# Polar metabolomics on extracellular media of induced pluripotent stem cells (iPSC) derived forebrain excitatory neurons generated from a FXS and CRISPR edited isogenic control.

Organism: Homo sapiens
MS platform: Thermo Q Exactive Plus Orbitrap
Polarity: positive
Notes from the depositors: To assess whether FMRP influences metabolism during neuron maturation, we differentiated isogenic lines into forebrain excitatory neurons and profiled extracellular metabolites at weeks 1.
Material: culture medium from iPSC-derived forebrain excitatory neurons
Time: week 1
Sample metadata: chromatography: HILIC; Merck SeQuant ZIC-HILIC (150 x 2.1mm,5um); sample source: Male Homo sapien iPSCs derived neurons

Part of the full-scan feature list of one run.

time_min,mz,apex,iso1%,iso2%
7.65,246.097,2.1e5,-,-
7.65,200.007,8.7e4,-,-
7.65,165.076,8.6e4,-,-
7.65,196.097,8.3e4,-,-
7.65,150.077,7.6e4,-,-
7.65,446.054,7.6e4,-,-
7.65,715.063,7.1e4,-,-
7.65,711.069,6.5e4,-,-
7.65,444.056,5.9e4,-,-
7.65,137.046,5.7e4,-,-
7.65,448.051,5.4e4,-,-
7.65,717.061,4.3e4,-,-
7.65,308.134,3.7e4,-,-
7.65,304.086,3.6e4,-,-
7.65,168.149,3.3e4,-,-
7.65,663.453,2.8e4,-,-
7.67,381.129,4.5e5,16,-
7.67,347.094,2.2e5,-,-
7.67,234.097,1.7e5,-,-
7.67,183.086,1.1e5,-,-
7.67,180.087,1.1e5,-,-
7.67,129.055,1.0e5,-,-
7.67,147.065,7.7e4,-,-
7.67,134.081,6.9e4,-,-
7.67,129.074,6.1e4,-,-
7.67,216.087,5.9e4,-,-
7.67,167.082,5.0e4,-,-
7.67,116.090,3.8e4,-,-
7.67,178.086,3.6e4,-,-
7.67,142.098,2.7e4,-,-
7.69,190.127,6.7e4,-,-
7.69,268.104,6.0e4,-,-
7.69,168.102,5.4e4,-,-
7.69,149.060,5.0e4,-,-
7.69,177.139,4.1e4,-,-
7.69,234.149,3.1e4,-,-
7.72,198.080,1.5e5,-,-
7.72,212.128,6.9e4,-,-
7.72,234.185,6.0e4,-,-
7.72,194.137,4.3e4,-,-
